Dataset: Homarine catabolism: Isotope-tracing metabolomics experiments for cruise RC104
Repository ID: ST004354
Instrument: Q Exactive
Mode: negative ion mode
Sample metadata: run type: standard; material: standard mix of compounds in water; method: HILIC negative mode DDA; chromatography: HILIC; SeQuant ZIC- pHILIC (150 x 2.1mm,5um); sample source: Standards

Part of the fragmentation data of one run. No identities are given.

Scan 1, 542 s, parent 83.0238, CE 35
mz = [83.0238, 65.0133]
intensity = [100, 1]

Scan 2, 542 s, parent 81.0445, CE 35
mz = [81.0446, 65.0133]
intensity = [100, 19]

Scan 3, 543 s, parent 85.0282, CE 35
mz = [85.0283, 57.0333, 55.0177, 72.9845, 56.9397, 69.8951]
intensity = [100, 23, 15, 9, 8, 8]

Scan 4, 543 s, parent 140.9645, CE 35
mz = [74.9926, 63.9612]
intensity = [100, 6]

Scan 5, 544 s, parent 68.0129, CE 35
mz = [68.0130, 50.0024, 65.9973]
intensity = [100, 37, 3]

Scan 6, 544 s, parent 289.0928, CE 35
mz = [101.0232, 61.9872, 57.0334, 187.0608, 248.9655, 206.9520, 220.7616, 103.0389]
intensity = [100, 6, 4, 3, 3, 2, 2, 2]

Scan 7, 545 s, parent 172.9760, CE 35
mz = [154.9465, 132.9833, 172.9760, 74.9926, 154.9582, 132.0557, 90.9701, 146.0350, 91.0289, 65.0133, 105.0445, 119.0240, 106.0399, 94.9792, 76.9687, 67.0289, 130.0401, 146.0712, 133.9839, 155.9462, 81.0446]
intensity = [100, 79, 71, 37, 21, 17, 12, 10, 9, 8, 4, 4, 4, 3, 3, 3, 3, 3, 3, 2, 2]

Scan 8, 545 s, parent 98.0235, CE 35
mz = [98.0235, 70.0286, 57.0128, 72.9793]
intensity = [100, 6, 3, 3]

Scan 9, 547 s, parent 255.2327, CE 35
mz = [255.2329, 80.9157, 172.9760]
intensity = [100, 2, 1]

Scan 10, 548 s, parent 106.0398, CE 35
mz = [106.0399, 65.0133, 64.0180, 59.9953, 103.9192, 79.0289]
intensity = [100, 17, 12, 4, 1, 1]

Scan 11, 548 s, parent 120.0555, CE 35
mz = [120.0556, 61.9871, 79.0290, 65.0132, 80.9156, 65.9973, 70.0578, 70.0760, 94.9918, 62.0331, 55.9673, 65.9699]
intensity = [100, 9, 3, 3, 2, 2, 1, 1, 1, 1, 1, 1]

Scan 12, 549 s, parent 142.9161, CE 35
mz = [76.9901, 99.9246, 116.0243, 80.9156, 74.9926, 101.0710, 89.0131, 52.9590]
intensity = [100, 48, 15, 13, 11, 7, 6, 6]

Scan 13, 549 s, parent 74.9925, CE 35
mz = [74.9926, 59.9661]
intensity = [100, 1]

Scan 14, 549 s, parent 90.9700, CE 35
mz = [90.9701, 50.0024, 74.9895, 64.0181, 59.9661, 75.9610, 65.0133, 82.0102]
intensity = [100, 17, 13, 3, 1, 1, 1, 1]

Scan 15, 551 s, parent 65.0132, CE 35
mz = [65.0133, 64.0055, 64.9691]
intensity = [100, 2, 1]

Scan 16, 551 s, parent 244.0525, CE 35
mz = [244.0526, 242.0369, 132.9834, 219.8082, 160.9786, 128.0707, 61.9871, 184.0457, 78.9177, 166.0352, 80.9156, 74.9926, 97.9142, 141.9838, 73.0674, 70.0863]
intensity = [100, 40, 36, 14, 14, 13, 9, 6, 5, 4, 4, 4, 4, 3, 3, 3]

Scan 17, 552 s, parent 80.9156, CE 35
mz = [80.9156, 65.0133]
intensity = [100, 1]

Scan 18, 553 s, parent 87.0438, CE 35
mz = [87.0439, 63.6816, 70.7914, 67.4976, 60.3036, 70.3513, 69.9142, 64.7624, 51.7260, 50.3606, 67.5563]
intensity = [100, 5, 5, 4, 4, 4, 4, 4, 4, 4, 4]

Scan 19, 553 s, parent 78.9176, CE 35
mz = [78.9177, 78.9657]
intensity = [100, 1]

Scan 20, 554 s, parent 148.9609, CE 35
mz = [148.9610, 74.9926, 106.0399, 65.0132, 90.9321, 122.0346, 105.0146, 75.9933, 94.0583, 124.9439]
intensity = [100, 53, 7, 4, 3, 3, 2, 2, 2, 2]

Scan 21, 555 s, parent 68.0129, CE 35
mz = [68.0130, 50.0024, 65.9973]
intensity = [100, 32, 3]

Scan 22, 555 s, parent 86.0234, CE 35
mz = [86.0235, 69.9113, 72.8754, 69.9250, 67.0983, 54.9743]
intensity = [100, 9, 8, 8, 8, 7]

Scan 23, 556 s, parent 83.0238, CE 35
mz = [83.0239, 65.0133, 68.0004, 56.0004, 69.9502, 55.0177]
intensity = [100, 1, 1, 1, 1, 1]

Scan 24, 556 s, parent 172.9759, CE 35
mz = [154.9465, 132.9832, 172.9761, 74.9926, 154.9579, 132.0556, 90.9700, 65.0133, 119.0240, 91.0289, 146.0350, 146.0714, 133.9840, 67.0289, 94.9793, 105.0447, 81.0446, 106.0398, 155.9459, 111.0806, 76.9688]
intensity = [100, 93, 85, 49, 17, 12, 12, 6, 5, 5, 5, 3, 3, 3, 3, 3, 3, 3, 2, 2, 2]

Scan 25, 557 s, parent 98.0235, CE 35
mz = [98.0235, 70.0286, 59.9855]
intensity = [100, 5, 3]

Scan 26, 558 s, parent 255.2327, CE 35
mz = [255.2328, 123.0053, 80.9156, 172.9762, 74.9925, 83.0126]
intensity = [100, 2, 1, 1, 1, 1]

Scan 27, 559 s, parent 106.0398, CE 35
mz = [106.0399, 65.0133, 64.0180, 59.9953, 103.9190, 79.0290]
intensity = [100, 14, 12, 5, 1, 1]

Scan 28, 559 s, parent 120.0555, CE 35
mz = [120.0556, 61.9872, 65.0133, 79.0287, 94.9917, 65.9973, 105.0320, 93.0083, 73.0602, 62.0409]
intensity = [100, 9, 4, 3, 2, 2, 2, 1, 1, 1]

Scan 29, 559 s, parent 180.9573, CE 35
mz = [74.9926, 140.9646, 158.9753, 80.9156, 180.9572, 78.9176]
intensity = [100, 43, 15, 8, 4, 4]

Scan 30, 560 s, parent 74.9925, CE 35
mz = [74.9926, 59.9661]
intensity = [100, 1]

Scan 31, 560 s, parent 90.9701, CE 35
mz = [90.9701, 50.0024, 74.9896, 64.0181, 59.9661, 65.0134, 79.9994, 79.9460, 75.9608, 58.0358]
intensity = [100, 20, 14, 3, 2, 1, 1, 1, 1, 1]

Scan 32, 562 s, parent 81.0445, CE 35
mz = [81.0446, 65.0133, 64.0181]
intensity = [100, 20, 5]

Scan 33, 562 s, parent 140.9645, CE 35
mz = [74.9926, 63.9612, 75.9934, 140.9646]
intensity = [100, 4, 2, 2]

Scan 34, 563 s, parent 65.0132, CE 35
mz = [65.0133, 64.0055, 64.9690]
intensity = [100, 2, 1]

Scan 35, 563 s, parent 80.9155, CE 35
mz = [80.9156, 65.0133, 64.0181]
intensity = [100, 3, 1]

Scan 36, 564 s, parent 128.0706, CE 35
mz = [128.0706, 79.9561, 65.0356, 69.9448]
intensity = [100, 4, 2, 2]

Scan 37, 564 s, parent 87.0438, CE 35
mz = [87.0439, 85.1984, 51.4264, 72.9515, 79.6548, 61.8737, 72.9910, 53.4586]
intensity = [100, 4, 4, 4, 4, 4, 4, 4]

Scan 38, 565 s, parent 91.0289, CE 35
mz = [91.0289, 50.0024, 74.9895, 64.0181, 59.9661, 75.9610, 65.0133, 69.9744, 67.0906, 50.0711]
intensity = [100, 21, 14, 5, 3, 2, 1, 1, 1, 1]

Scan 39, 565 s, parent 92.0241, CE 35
mz = [65.0133, 92.0242, 50.0024, 75.9890, 64.0179]
intensity = [100, 75, 9, 2, 2]

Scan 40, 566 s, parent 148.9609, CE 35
mz = [148.9610, 74.9926, 106.0399, 90.9322, 65.9973, 107.0238, 121.0511, 65.0133, 81.0448, 71.0248, 55.0323, 69.9174]
intensity = [100, 65, 8, 5, 3, 2, 2, 2, 2, 2, 1, 1]

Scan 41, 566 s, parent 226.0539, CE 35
mz = [156.0116, 57.0334, 226.0542, 61.9871, 141.0007, 74.9925, 128.0706, 186.0614, 184.0459, 166.0538, 92.0493, 157.0515, 212.9443, 66.9490, 159.8559, 66.9004, 63.9612, 210.9968, 199.8391, 66.9543, 66.9569]
intensity = [100, 90, 83, 42, 31, 20, 16, 15, 9, 7, 6, 6, 6, 5, 5, 4, 4, 4, 4, 3, 3]

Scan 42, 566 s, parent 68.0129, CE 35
mz = [68.0130, 50.0024, 65.9973, 53.0606]
intensity = [100, 33, 2, 1]

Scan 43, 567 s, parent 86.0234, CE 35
mz = [86.0235, 72.7859, 69.7648, 83.0877, 75.7065]
intensity = [100, 12, 10, 10, 9]

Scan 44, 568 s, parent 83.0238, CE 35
mz = [83.0239, 65.0133, 55.0177]
intensity = [100, 1, 1]

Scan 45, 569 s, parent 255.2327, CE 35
mz = [255.2328, 172.9760, 123.0052, 74.9927, 228.9333, 132.9833, 148.9610]
intensity = [100, 2, 1, 1, 1, 1, 1]

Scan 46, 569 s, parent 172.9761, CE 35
mz = [132.9834, 172.9761, 154.9466, 74.9926, 154.9579, 90.9701, 132.0557, 146.0351, 91.0289, 65.0133, 133.9839, 119.0240, 76.9688, 106.0398, 146.0714, 130.0402, 94.9794, 131.0354]
intensity = [100, 93, 91, 51, 16, 13, 12, 7, 6, 5, 5, 4, 3, 3, 3, 2, 2, 2]

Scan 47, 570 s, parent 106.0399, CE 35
mz = [106.0399, 65.0133, 64.0181, 59.9953, 87.9241, 103.9191, 74.0381, 73.9757, 74.0226, 74.0745, 70.9854, 81.0027]
intensity = [100, 14, 11, 3, 1, 1, 1, 1, 1, 1, 1, 1]

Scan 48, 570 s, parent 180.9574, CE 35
mz = [74.9926, 140.9646, 158.9753, 80.9156, 180.9577, 78.9177]
intensity = [100, 44, 16, 6, 4, 2]

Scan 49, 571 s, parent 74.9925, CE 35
mz = [74.9926, 59.9661]
intensity = [100, 1]

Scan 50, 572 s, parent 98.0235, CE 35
mz = [98.0235, 70.0285, 80.0241, 76.1048, 72.9566, 52.0719, 72.8981]
intensity = [100, 4, 4, 4, 3, 3, 3]

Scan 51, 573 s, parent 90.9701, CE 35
mz = [90.9701, 50.0024, 74.9895, 64.0181, 59.9661, 75.9610, 65.0133, 73.0223, 70.0104, 72.9536, 70.0123]
intensity = [100, 15, 10, 3, 1, 1, 1, 1, 1, 1, 1]

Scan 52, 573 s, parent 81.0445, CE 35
mz = [81.0446, 65.0133, 64.0181, 72.9290, 66.0462]
intensity = [100, 19, 5, 1, 1]

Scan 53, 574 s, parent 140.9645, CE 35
mz = [74.9926, 63.9612, 75.9933]
intensity = [100, 5, 3]

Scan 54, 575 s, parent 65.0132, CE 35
mz = [65.0133, 64.0055, 64.9690]
intensity = [100, 2, 1]

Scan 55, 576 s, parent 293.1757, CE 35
mz = [221.1544, 236.1052, 220.1467, 293.1771, 71.0127, 266.9411, 205.9915, 244.0879, 192.1152, 232.9066, 259.7672, 165.0571, 74.9926, 115.1416, 87.9612, 178.0314]
intensity = [100, 70, 52, 24, 8, 6, 5, 4, 4, 4, 4, 4, 4, 4, 4, 4]

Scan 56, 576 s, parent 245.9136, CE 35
mz = [74.9926, 232.9236, 241.9403, 219.1232, 219.9341, 219.9447, 114.0548, 219.1107, 245.9135, 243.9987, 199.9386, 113.8844, 73.0347, 176.9565, 134.9807, 166.8230]
intensity = [100, 50, 42, 40, 37, 29, 27, 26, 25, 22, 20, 16, 16, 16, 15, 13]

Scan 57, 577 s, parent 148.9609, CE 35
mz = [148.9610, 74.9926, 106.0400, 90.9324, 75.9934, 108.0556, 107.0239, 65.0133, 81.0446, 69.8844, 118.8708, 59.9744, 72.9025]
intensity = [100, 59, 7, 3, 3, 2, 2, 2, 1, 1, 1, 1, 1]

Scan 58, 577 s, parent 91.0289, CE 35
mz = [91.0290, 50.0024, 74.9896, 64.0180, 65.0133, 75.9611, 59.9661, 76.0819, 72.8883, 75.9425]
intensity = [100, 27, 16, 4, 3, 2, 1, 1, 1, 1]

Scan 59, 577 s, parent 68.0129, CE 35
mz = [68.0130, 50.0024, 65.9973]
intensity = [100, 37, 3]

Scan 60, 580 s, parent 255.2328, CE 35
mz = [255.2329, 172.9758, 74.9926, 148.9608, 220.1855, 241.9226]
intensity = [100, 1, 1, 1, 1, 1]

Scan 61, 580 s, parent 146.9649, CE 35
mz = [61.9872, 105.0448, 106.0399, 82.0398, 65.0133, 83.8816, 119.0237, 143.9032, 87.0075, 141.0217, 109.9350, 85.0281]
intensity = [100, 11, 5, 4, 3, 3, 3, 2, 2, 2, 2, 2]

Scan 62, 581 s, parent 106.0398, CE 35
mz = [106.0399, 65.0133, 64.0180, 59.9953, 103.9191, 87.9241, 102.9221, 88.0347, 51.0565]
intensity = [100, 16, 12, 9, 2, 1, 1, 1, 1]

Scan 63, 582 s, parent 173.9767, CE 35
mz = [133.9840, 173.9769, 74.9926, 155.9461, 75.9933, 148.9608, 134.9807, 132.0557, 65.0133, 147.0667, 132.9836, 76.9901, 105.0446, 133.0510, 134.0590, 133.0595, 150.9585, 147.0550, 91.0289, 92.0242, 156.9433, 120.9430]
intensity = [100, 88, 39, 32, 25, 23, 16, 15, 8, 6, 5, 5, 5, 4, 4, 4, 4, 4, 3, 3, 3, 3]
